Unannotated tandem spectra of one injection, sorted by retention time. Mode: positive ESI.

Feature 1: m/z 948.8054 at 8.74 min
197.0112 17
198.9917 7
213.0063 30
214.9857 29
229.0012 100
230.9805 5
232.9960 12
240.9832 13
247.0112 20
248.9910 5
254.9622 25
254.9986 17
256.9781 8
267.0894 15
268.9774 10
270.9930 8
281.1052 18
283.0842 11
297.1002 10
299.0801 8
325.0772 20
339.0933 10
435.2761 11
451.2736 6
493.2660 11
577.3562 6
601.4854 56
769.6724 72

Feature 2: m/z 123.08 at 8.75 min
121.4695 3
123.0794 100

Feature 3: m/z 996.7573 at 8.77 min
147.1192 54
209.0479 55
213.0057 27
214.9851 26
229.0013 100
232.9968 13
240.9837 15
247.0112 35
254.9628 29
254.9975 27
267.0893 37
268.9786 27
270.9940 9
281.1052 31
283.0835 27
293.1409 54
297.0998 15
299.0794 28
309.2781 25
325.0776 64
327.0926 11
339.0565 10
339.0920 46
341.0720 11
379.2501 15
409.1708 36
433.2971 67
601.4832 70

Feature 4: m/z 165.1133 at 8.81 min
107.0608 10
109.0764 5
110.0715 2
111.0795 3
111.0918 9
119.0857 7
121.0762 5
122.0714 19
123.0666 11
123.0918 13
124.0870 61
125.0949 11
136.0869 5
137.0597 3
137.0963 2
138.1026 9
148.0866 36
165.1135 100

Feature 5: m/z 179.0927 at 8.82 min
110.0716 4
111.0917 4
120.0554 5
136.0870 5
137.0820 100
138.1025 9
162.1026 6
179.0924 24

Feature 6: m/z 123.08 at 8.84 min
106.0656 2
123.0795 100

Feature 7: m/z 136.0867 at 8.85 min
107.0607 2
109.0109 1
109.0763 28
119.0608 6
121.0640 1
121.0889 1
136.0868 100

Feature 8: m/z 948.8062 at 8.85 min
197.0118 14
198.9905 8
213.0062 28
214.9856 36
229.0012 100
232.9968 19
240.9839 16
247.0120 24
248.9909 7
254.9623 19
254.9987 22
256.9785 9
267.0888 16
268.9781 12
270.9941 8
274.9879 6
281.1047 20
283.0846 13
297.1010 12
299.0795 7
325.0766 23
339.0921 13
435.2779 16
449.2922 9
451.2717 6
493.2648 9
601.4860 67
769.6733 74

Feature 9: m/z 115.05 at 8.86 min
115.0503 75
115.0757 29
115.0869 41
115.0949 100
115.1232 27

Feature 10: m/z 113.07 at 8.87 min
113.0599 9
113.0713 62
113.0837 12
113.0904 78
113.1075 100

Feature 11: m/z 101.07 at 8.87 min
101.0349 67
101.0713 100
101.0793 20
101.1077 50

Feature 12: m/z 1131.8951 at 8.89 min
155.1426 5
299.2219 17
321.2018 13
327.2517 7
349.2350 4
355.2836 5
377.2651 5
383.3147 11
405.2978 5
467.4087 31
489.3900 19
577.4432 100

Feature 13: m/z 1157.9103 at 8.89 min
155.1429 4
299.2208 29
309.2786 8
321.2026 21
355.2841 3
405.2975 4
409.3307 13
431.3106 8
467.4092 11
489.3898 4
493.4246 31
515.4055 14
577.3610 3
577.4437 46
603.4593 100

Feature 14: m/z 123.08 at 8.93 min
123.0668 13
123.0795 100
123.0917 64
123.1169 11

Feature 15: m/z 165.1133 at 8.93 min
107.0606 11
109.0763 3
109.1016 2
110.0715 6
111.0798 2
111.0919 13
119.0852 3
121.0763 2
122.0717 17
123.0670 10
123.0918 16
124.0510 3
124.0870 54
125.0949 11
136.0878 2
137.0598 5
137.0957 3
138.1027 9
148.0867 36
165.1136 100

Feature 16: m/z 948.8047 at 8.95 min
197.0114 15
198.9909 9
213.0065 32
214.9857 31
229.0012 100
232.9962 11
240.9829 18
247.0118 24
254.9619 22
254.9988 19
256.9765 9
267.0894 17
268.9780 11
270.9930 8
274.9880 6
281.1047 20
283.0847 12
297.1001 10
299.0792 7
325.0776 21
339.0931 10
435.2763 12
451.2733 8
493.2641 11
507.2803 6
577.3574 6
601.4854 65
769.6723 75

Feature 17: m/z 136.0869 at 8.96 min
107.0611 1
108.0562 1
109.0109 2
109.0763 32
119.0605 6
121.0888 1
136.0868 100

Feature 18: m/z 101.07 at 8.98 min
101.0350 67
101.0611 13
101.0713 100
101.0793 20
101.1077 40

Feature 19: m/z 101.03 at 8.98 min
101.0349 63
101.0714 100
101.0793 21
101.1077 42

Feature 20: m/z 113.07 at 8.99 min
107.8472 3
113.0713 100

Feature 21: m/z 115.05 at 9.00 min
102.0982 6
115.0502 100

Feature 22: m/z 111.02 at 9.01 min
110.0716 4
111.0442 1
111.0555 1
111.0677 2
111.0919 100

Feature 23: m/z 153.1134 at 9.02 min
109.0761 4
110.0716 11
111.0801 7
111.0919 19
112.0872 100
117.9600 3
136.0869 28
153.1133 60

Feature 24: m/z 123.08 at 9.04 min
123.0795 100
123.0917 44
123.1171 4

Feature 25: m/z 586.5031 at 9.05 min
103.1415 4
106.1298 3
109.1015 69
111.1169 7
123.1169 33
137.1324 15
155.1430 16
169.1580 7
183.1742 43
211.2056 16
225.2206 5
239.2365 5
285.2056 17
299.2224 17
313.2374 100
327.2527 48
341.2680 63
355.2860 6
369.2992 71
383.3149 6
397.3303 16
481.4267 31
495.4419 31
509.4521 9

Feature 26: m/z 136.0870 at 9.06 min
107.0605 2
109.0111 3
109.0763 28
119.0603 7
136.0867 100

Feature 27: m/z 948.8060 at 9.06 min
197.0118 15
198.9906 11
213.0065 30
214.9857 31
229.0012 100
230.9803 7
232.9966 11
240.9833 18
247.0117 23
248.9914 7
254.9620 23
254.9992 18
256.9776 10
267.0894 14
268.9780 13
270.9933 9
281.1053 20
283.0830 13
297.0999 13
299.0792 8
325.0766 25
339.0932 7
435.2774 14
449.2947 8
493.2642 11
577.3577 9
601.4855 70
769.6724 76

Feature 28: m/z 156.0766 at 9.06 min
110.0715 100
114.0664 28
139.0743 20
156.0796 15

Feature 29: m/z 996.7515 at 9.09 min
147.1195 38
197.0116 14
209.0477 44
213.0065 31
214.9853 30
229.0011 100
240.9836 16
247.0121 14
254.9620 19
254.9988 17
267.0893 21
268.9785 15
281.1057 40
283.0844 23
293.1414 40
297.1000 20
325.0763 52
339.0555 11
339.0924 31
341.0711 11
341.1095 18
379.2522 16
409.1703 37
411.1866 14
433.2966 72
493.2625 8
547.4354 14
601.4846 87

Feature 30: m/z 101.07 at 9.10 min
101.0349 60
101.0713 100
101.0792 24
101.1077 39

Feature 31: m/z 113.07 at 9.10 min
113.0598 11
113.0713 68
113.0838 12
113.0904 81
113.1075 100

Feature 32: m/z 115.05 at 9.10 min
115.0504 26
115.0870 14
115.0948 100
115.1230 12

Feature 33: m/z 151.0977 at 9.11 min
107.0858 5
109.0648 2
109.0763 9
109.1013 2
110.0715 46
111.0793 70
124.0870 15
133.1008 2
134.0711 11
151.0977 100

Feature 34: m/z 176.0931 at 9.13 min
108.0562 5
128.0466 4
134.0713 32
135.0666 48
136.0741 43
149.0820 16
176.0927 100

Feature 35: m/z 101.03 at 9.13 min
101.0349 62
101.0713 100
101.0793 25
101.1077 39

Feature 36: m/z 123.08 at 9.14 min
123.0667 17
123.0796 100
123.0917 67
123.0999 9
123.1169 8

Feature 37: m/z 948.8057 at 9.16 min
197.0117 16
198.9912 5
213.0060 30
214.9857 36
229.0011 100
230.9808 8
232.9958 9
240.9825 15
247.0120 22
254.9620 23
254.9983 17
256.9778 9
267.0895 14
268.9779 8
270.9940 7
281.1047 20
283.0847 9
297.1001 15
299.0802 8
325.0764 22
339.0915 12
435.2787 14
447.3459 5
449.2925 6
451.2704 5
493.2642 7
601.4857 59
769.6735 65

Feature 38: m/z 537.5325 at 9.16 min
281.2947 22
282.2787 100
299.3051 13

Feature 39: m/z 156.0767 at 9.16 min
110.0715 100
114.0665 14
115.1066 3
139.0738 15

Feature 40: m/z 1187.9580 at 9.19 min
109.1013 5
299.2219 5
327.2519 13
349.2350 11
355.2828 11
377.2645 10
383.3160 10
405.2952 7
495.4406 26
517.4232 21
605.4746 100

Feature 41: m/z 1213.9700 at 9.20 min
183.1749 3
327.2520 20
349.2351 17
353.2679 8
355.2826 9
375.2515 5
377.2643 8
383.3139 4
409.3303 5
431.3141 5
495.4372 19
517.4183 9
521.4556 22
543.4368 22
605.4733 42
631.4894 100

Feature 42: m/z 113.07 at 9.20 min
113.0597 11
113.0713 52
113.0837 10
113.0904 70
113.1075 100

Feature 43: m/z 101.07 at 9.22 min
101.0349 63
101.0713 100
101.0792 19
101.1077 36

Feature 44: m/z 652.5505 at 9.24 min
107.0859 6
109.1014 39
111.1172 9
121.1013 14
123.1168 23
133.1012 4
135.1168 13
137.1322 14
145.0856 5
149.1322 8
161.1323 5
163.1478 5
209.1895 5
211.2052 21
245.2252 6
263.2368 11
282.3148 6
283.3195 10
284.3226 4
353.2683 28
355.2837 100
379.2836 9
381.3012 7
407.3154 51
409.3308 11
447.3470 5
522.5896 6
547.4714 35

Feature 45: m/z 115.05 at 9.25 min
115.0502 36
115.0871 17
115.0947 100
115.1233 6

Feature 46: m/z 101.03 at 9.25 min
101.0349 64
101.0713 100
101.0793 19
101.1077 36

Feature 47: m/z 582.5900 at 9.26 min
281.2949 29
282.2787 100
299.3048 31

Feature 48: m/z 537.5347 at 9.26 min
281.2948 23
282.2788 100
299.3052 13

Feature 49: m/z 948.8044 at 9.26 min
197.0119 15
198.9907 8
213.0063 31
214.9856 29
229.0011 100
230.9805 6
232.9961 13
240.9829 17
247.0116 23
254.9622 25
254.9986 19
256.9777 11
267.0898 13
268.9780 12
270.9933 10
274.9897 7
281.1050 21
283.0851 15
297.0998 11
299.0806 7
325.0776 21
339.0936 12
435.2768 12
449.2931 7
493.2630 11
577.3567 6
601.4853 69
769.6726 76

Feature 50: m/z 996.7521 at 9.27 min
133.1038 12
147.1198 58
197.0121 19
209.0482 32
213.0065 40
214.9851 31
229.0014 100
232.9967 15
240.9839 16
247.0123 19
254.9615 29
254.9999 18
267.0891 29
268.9788 17
281.1054 44
283.0853 27
293.1403 48
297.0992 29
299.0805 27
325.0774 70
339.0929 31
341.0723 15
379.2510 22
409.1716 43
433.2978 83
447.3477 9
493.2677 16
601.4841 89

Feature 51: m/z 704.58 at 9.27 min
107.0859 34
109.1013 65
117.0914 12
119.0855 12
121.1013 83
123.1170 37
133.1010 11
135.1168 58
145.0857 9
147.1165 12
149.1318 39
159.1167 10
161.1322 10
163.1476 30
173.1320 12
175.1482 22
243.2108 9
247.2417 9
261.2212 35
263.2371 12
265.2522 12
309.2782 11
311.2934 10
405.3009 68
407.3145 100
409.3300 91
599.5043 50
704.5731 11

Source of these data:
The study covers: Homo sapiens, Felis catus
Mass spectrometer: qExactive
This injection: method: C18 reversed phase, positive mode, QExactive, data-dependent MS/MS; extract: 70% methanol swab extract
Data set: Fermentation Festival Samples GNPS
